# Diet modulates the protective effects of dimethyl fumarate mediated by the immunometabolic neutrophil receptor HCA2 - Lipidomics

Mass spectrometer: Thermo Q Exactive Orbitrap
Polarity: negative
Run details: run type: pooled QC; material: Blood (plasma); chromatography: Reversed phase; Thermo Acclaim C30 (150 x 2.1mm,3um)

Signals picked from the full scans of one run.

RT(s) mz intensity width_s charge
960 1243.575 9.1e4 15 1
960 1850.314 9.0e4 8 1
960 862.670 8.7e4 16 1
960 1066.628 8.2e4 15 1
960 836.654 8.2e4 21 1
960 1471.583 8.1e4 17 1
960 1202.604 8.0e4 13 1
960 928.684 8.0e4 15 1
960 1127.586 7.8e4 16 -
960 1714.344 7.5e4 11 1
960 1195.571 7.2e4 13 1
960 1646.353 7.0e4 8 1
960 1782.327 6.8e4 12 1
960 1918.303 6.7e4 10 1
960 728.561 6.6e4 11 1
960 1379.548 6.6e4 19 1
960 1515.523 6.2e4 16 1
960 1270.589 6.2e4 16 1
960 2054.271 5.7e4 8 1
960 1986.288 5.4e4 12 1
960 1472.368 5.4e4 7 -
960 744.558 5.2e4 13 -
960 1399.532 5.2e4 11 1
960 1338.578 5.1e4 17 1
960 1406.567 5.0e4 21 1
960 822.686 4.6e4 10 1
960 1331.544 4.6e4 13 -
960 642.562 4.4e4 15 -
960 1474.554 4.2e4 19 1
960 2190.238 4.0e4 10 1
960 1005.625 4.0e4 11 1
960 846.597 4.0e4 9 -
960 1583.505 3.8e4 15 1
960 1013.678 3.7e4 12 -
962 866.631 1.7e5 11 1
962 896.678 9.5e4 17 1
962 1311.560 8.2e4 17 1
962 1059.597 7.6e4 13 1
962 1661.532 7.2e4 17 1
962 1539.570 6.7e4 16 1
962 1263.560 6.0e4 13 1
962 1607.557 5.7e4 16 1
962 898.593 4.8e4 9 -
962 1470.368 4.4e4 7 -
962 889.707 3.8e4 16 -
962 565.127 3.6e4 83 -
964 541.464 6.0e4 21 -
964 694.637 5.9e4 17 1
964 1013.594 5.1e4 21 -
964 934.617 5.0e4 7 -
966 921.682 3.8e4 22 -
968 714.628 4.1e4 12 1
969 668.623 8.5e4 12 1
970 808.626 5.6e5 11 1
970 920.677 6.7e4 22 -
970 1012.591 5.5e4 11 -
970 1080.577 4.3e4 10 -
970 1148.567 3.9e4 10 -
972 859.664 5.7e5 8 1
972 978.653 2.1e5 11 1
972 876.615 1.4e5 11 1
972 886.703 1.3e5 8 1
972 856.693 8.9e4 11 -
972 944.603 7.3e4 11 1
972 1046.641 7.2e4 8 1
972 1090.855 6.8e4 8 1
972 770.609 4.3e4 11 -
972 960.565 4.2e4 12 1
972 958.576 3.7e4 7 -
974 782.611 2.1e5 12 1
974 924.676 6.2e4 12 -
974 695.598 5.3e4 8 -
974 668.579 4.5e4 8 -
974 896.597 3.9e4 11 1
974 964.585 3.9e4 9 1
976 828.698 4.2e5 11 1
976 756.596 3.1e5 11 1
976 942.691 1.7e5 11 1
976 678.608 1.3e5 11 1
976 693.550 1.1e5 9 1
976 864.676 1.1e5 11 1
976 632.602 8.3e4 11 1
976 824.583 6.6e4 13 1
976 850.599 4.4e4 12 1
976 1010.679 4.3e4 11 1
976 892.695 4.2e4 9 -
976 892.571 3.8e4 9 -
977 860.852 1.3e5 30 1
977 874.868 8.3e4 29 1
977 942.855 7.3e4 32 -
977 782.836 7.2e4 36 -
977 996.827 6.4e4 30 -
977 850.824 5.7e4 26 -
977 378.155 5.3e4 38 -
977 537.902 5.3e4 71 -
977 673.878 4.8e4 71 -
977 900.611 4.4e4 18 1
977 698.875 4.0e4 61 -
977 796.851 3.8e4 30 -
977 632.927 3.6e4 76 -
980 1510.944 4.7e4 10 1
980 918.811 4.3e4 30 -
980 1064.815 3.8e4 29 -
980 592.887 3.7e4 80 -
980 660.875 3.6e4 53 -
981 922.696 1.3e5 22 1
981 820.649 5.3e4 25 1
981 589.903 4.0e4 88 -
983 784.627 9.4e4 15 1
986 723.598 7.8e4 9 1
986 791.585 3.6e4 8 -
987 806.611 3.0e5 13 1
987 732.595 8.3e4 13 1
987 1018.746 6.2e4 11 1
987 874.600 5.9e4 11 1
987 682.641 4.6e4 13 1
987 724.649 4.5e4 13 1
989 678.643 5.3e4 11 1
989 902.630 3.7e4 14 -
991 791.540 2.8e5 9 1
991 781.511 2.0e5 9 -
991 808.522 1.8e5 13 1
991 885.710 1.4e5 17 1
991 774.529 1.3e5 13 1
991 736.649 1.2e5 13 1
991 706.638 1.1e5 9 1
991 940.799 1.0e5 11 1
991 783.509 8.4e4 9 -
991 728.540 6.6e4 9 -
991 1163.754 6.1e4 15 1
991 1340.245 5.0e4 9 1
991 1330.214 4.3e4 7 -
993 826.680 2.8e5 11 1
993 872.685 2.7e5 11 1
993 826.598 1.8e5 12 1
993 894.585 9.9e4 11 1
993 729.547 9.9e4 15 -
993 774.560 7.7e4 11 1
993 1030.561 6.6e4 10 1
993 1166.536 4.2e4 10 -
993 769.649 3.8e4 9 1
994 962.574 8.6e4 11 1
994 726.564 8.2e4 7 1
994 900.671 7.2e4 20 1
994 940.670 6.9e4 23 -
994 848.700 6.5e4 19 -
994 1098.549 5.0e4 10 1
994 868.647 3.8e4 14 1
994 630.888 3.7e4 37 -
998 896.677 2.1e5 19 1
998 816.835 3.6e4 64 -
999 688.603 4.1e5 11 1
999 715.622 2.6e5 11 1
999 782.608 1.1e5 11 1
999 914.690 7.1e4 15 1
999 748.512 6.7e4 12 -
999 766.621 6.7e4 9 -
1003 808.624 4.5e5 13 1
1003 765.522 1.7e5 11 1
1003 914.783 1.3e5 11 1
1003 784.502 1.0e5 11 -
1003 782.506 9.6e4 16 -
1003 876.612 9.3e4 13 1
1003 680.620 8.8e4 12 -
1003 862.657 8.2e4 25 1
1003 742.659 8.2e4 9 -
1003 755.494 7.7e4 11 -
1003 748.543 7.6e4 11 -
1003 1554.587 7.2e4 23 -
1003 472.834 7.0e4 26 -
1003 882.707 6.6e4 11 -
1003 1556.556 5.4e4 19 -
1003 844.689 5.2e4 9 -
1003 509.496 4.4e4 88 -
1003 944.598 3.8e4 7 -
1005 1335.603 5.5e5 17 1
1005 1403.590 4.0e5 17 1
1005 1742.368 3.1e5 11 1
1005 1471.579 2.9e5 17 1
1005 1674.384 2.9e5 13 1
1005 873.711 2.9e5 11 1
1005 1005.623 2.9e5 13 1
1005 917.651 2.6e5 14 1
1005 1810.357 2.4e5 13 1
1005 1878.343 2.4e5 13 1
1005 1053.626 2.3e5 16 1
1005 985.639 2.2e5 16 1
1005 1145.658 2.2e5 16 1
1005 1141.598 2.1e5 13 1
1005 1073.609 2.1e5 13 1
1005 1349.620 2.0e5 16 1
1005 1539.566 1.9e5 20 -
1005 1281.631 1.9e5 17 1
1005 1946.329 1.8e5 13 1
1005 1121.612 1.8e5 19 1
1005 850.667 1.8e5 19 1
1005 2082.302 1.7e5 9 1
1005 1009.683 1.7e5 16 1
1005 876.682 1.6e5 17 1
1005 1189.601 1.6e5 16 1
1005 1080.642 1.6e5 16 1
1005 1417.608 1.6e5 17 1
1005 2014.317 1.5e5 11 1
1005 1257.587 1.5e5 16 1
1005 2150.290 1.5e5 17 1
1005 1209.584 1.4e5 15 1
1005 1012.657 1.2e5 17 1
1005 1148.628 1.2e5 16 1
1005 1027.604 1.2e5 11 -
1005 1325.575 1.2e5 16 1
1005 1393.562 1.2e5 16 1
1005 944.670 1.2e5 14 1
1005 1284.600 1.2e5 16 1
1005 1216.616 1.1e5 16 1
1005 734.592 1.0e5 11 1
1005 1413.542 9.8e4 11 1
1005 832.610 9.1e4 41 1
1005 903.720 8.9e4 14 1
1005 2218.274 7.9e4 14 1
1005 1420.580 7.9e4 17 -
1005 1352.589 7.4e4 19 1
1005 1095.591 7.0e4 17 -
1005 1057.635 6.7e4 9 -
1005 1223.598 6.5e4 13 -
1005 714.457 6.3e4 16 -
1005 1541.572 6.3e4 21 -
1005 1481.533 6.0e4 17 1
1005 2017.322 5.6e4 11 -
1005 2097.319 5.4e4 9 -
1005 1397.568 5.3e4 16 -
1005 2073.280 5.3e4 13 -
1005 1549.526 5.2e4 15 -
1005 1023.761 5.0e4 8 -
1005 1598.528 4.7e4 17 -
1005 1465.554 4.7e4 16 -
1005 1330.588 4.6e4 9 -
1005 1427.560 4.4e4 14 -
1005 486.851 3.7e4 35 -
1007 941.698 2.7e5 14 1
1007 1077.671 2.0e5 16 1
1007 708.652 1.4e5 11 1
1007 1277.571 1.3e5 14 1
1007 1485.597 1.3e5 20 1
1007 1345.556 1.0e5 14 1
1007 1019.638 9.0e4 13 -
1007 754.657 9.0e4 9 -
1007 1621.572 7.5e4 17 -
1007 658.394 7.2e4 17 -
1007 2286.261 6.9e4 9 -
1007 1193.611 6.0e4 14 -
1007 1163.578 5.6e4 17 -
1007 959.616 5.5e4 9 -
1007 1311.640 5.5e4 8 -
1007 1689.559 5.3e4 22 -
1007 1107.680 5.0e4 12 -
1007 650.609 5.0e4 14 -
1007 867.659 5.0e4 14 -
1007 677.400 4.3e4 15 -
1007 1339.590 4.1e4 13 -
1009 1213.646 1.9e5 16 1
1009 686.426 1.4e5 14 -
1009 778.577 8.4e4 9 1
1009 1461.549 8.1e4 17 1
1009 1243.651 4.5e4 19 -
1011 682.637 2.7e5 12 1
1011 1540.570 1.8e5 16 -
1011 1607.555 1.3e5 19 1
1011 728.642 1.1e5 8 1
1011 1189.766 1.1e5 16 1
1011 1553.582 8.7e4 19 -
1011 1529.536 7.1e4 19 1
1011 996.745 6.8e4 8 -
1011 771.641 6.6e4 8 -
1011 1488.565 6.5e4 19 1
1011 1475.565 5.5e4 17 -
1011 1008.741 5.1e4 21 -
1011 1329.583 4.8e4 14 -
1011 1597.525 4.4e4 19 -
1012 888.671 1.4e5 22 1
1012 1473.584 8.4e4 17 -
1012 1622.570 5.4e4 19 -
1012 1421.585 5.1e4 17 -
1012 718.613 4.1e4 9 -
1013 992.665 3.9e5 10 1
1013 900.717 2.4e5 10 1
1013 870.704 1.8e5 8 1
1013 1104.868 1.0e5 10 1
1013 914.649 9.1e4 8 -
1013 1875.341 8.9e4 6 -
1013 1128.642 7.8e4 6 1
1013 1739.371 7.6e4 6 1
1013 1675.543 7.0e4 26 1
1013 1671.379 6.7e4 8 1
1013 1807.352 6.3e4 6 1
1013 974.588 6.2e4 10 1
1013 938.629 5.8e4 6 1
1013 1943.332 5.6e4 6 1
1013 933.717 4.5e4 8 -
1013 843.636 3.7e4 10 -
1016 784.624 2.6e5 11 1
1016 1060.651 1.2e5 10 1
1016 910.610 1.1e5 8 -
1016 978.598 9.6e4 10 1
1016 1114.573 6.9e4 8 -
1016 1006.679 5.5e4 19 1
1016 852.613 5.5e4 10 -
1016 972.590 5.0e4 8 -
1016 1182.558 3.8e4 8 -
1017 888.716 5.2e4 11 1
1017 984.744 5.0e4 16 -
1018 648.632 4.4e5 10 1
1018 692.622 4.4e5 12 1
1018 646.616 3.2e5 10 1
1018 709.613 1.6e5 10 1
1018 682.593 1.5e5 10 -
1020 938.691 2.3e5 19 1
1020 711.629 2.2e5 10 1
1020 684.611 2.0e5 10 -
1020 686.607 7.2e4 8 1
1022 976.739 4.5e4 10 1
1026 780.596 8.7e4 10 1
1026 998.764 6.7e4 10 1
1026 1147.785 3.9e4 12 1
1029 622.618 4.1e5 12 1
1029 685.614 2.5e5 12 1
1029 658.595 2.3e5 10 1
1029 810.643 8.3e4 13 1
1031 706.640 1.2e5 10 1
1031 660.634 6.6e4 10 1
1031 844.648 5.7e4 18 1
1031 723.631 4.6e4 10 1
1031 696.611 4.4e4 14 -
1037 982.678 5.9e4 16 1
1037 756.594 4.9e4 10 1
1038 729.639 5.2e5 10 1
1038 677.553 3.6e5 10 1
1038 914.690 3.2e5 16 1
1038 984.746 3.0e5 12 1
1038 555.480 1.4e5 10 1
1038 858.710 9.0e4 8 -
1038 830.547 6.1e4 10 -
1038 863.716 4.2e4 12 -
1038 812.700 4.1e4 8 -
1038 960.830 4.0e4 8 1
1040 780.636 1.0e5 10 1
1040 756.675 7.1e4 10 1
1040 1052.732 5.9e4 12 1
1040 828.547 5.4e4 10 1
1040 762.561 4.7e4 10 1
1040 726.663 4.3e4 10 -
1040 794.555 4.2e4 8 -
1040 1120.720 4.1e4 13 1
1040 894.662 3.7e4 12 1
1042 1010.762 1.5e5 15 1
1042 796.522 8.1e4 12 1
1042 762.529 7.4e4 9 1
1042 779.539 7.2e4 9 1
1042 748.609 6.4e4 7 1
1042 724.649 6.0e4 9 1
1042 769.511 5.1e4 10 1
1042 716.541 4.1e4 10 -
1042 714.543 4.0e4 10 -
1044 664.628 6.7e4 14 1
1044 794.596 5.6e4 10 1
1044 738.665 5.4e4 12 1
1044 1165.771 3.6e4 21 -
1045 710.634 3.9e4 15 -
1047 873.712 5.5e5 17 1
1047 941.700 1.4e5 17 1
1047 1009.688 7.6e4 17 1
1047 813.690 6.1e4 15 1
1050 870.710 2.3e5 10 1
1050 824.704 8.4e4 12 1
1052 784.628 6.9e4 15 1
1054 1191.789 4.7e4 26 1
1055 960.751 4.0e5 13 1
1055 1028.737 7.8e4 11 1
1055 378.156 5.2e4 14 -
1055 812.660 4.4e4 13 1
1055 1096.725 4.2e4 11 1
1057 678.646 6.8e4 11 1
1057 1123.789 6.2e4 21 1
1059 986.764 2.1e5 15 1
1059 745.620 6.3e4 10 1
1059 1054.749 3.8e4 15 1
1061 1048.769 5.5e4 13 1
1061 900.714 4.4e4 23 1
1061 626.364 3.7e4 11 -
1063 726.290 5.8e4 11 1
1063 716.262 4.7e4 8 1
1063 834.647 4.1e4 11 1
1064 982.801 7.7e4 9 1
1064 652.630 6.6e4 11 1
1064 1149.804 4.5e4 25 1
1067 682.641 5.3e5 11 1
1067 636.635 2.9e5 11 1
1067 699.631 1.7e5 8 1
1067 672.612 1.7e5 8 1
1067 786.644 1.2e5 16 1
1067 720.657 5.3e4 11 1
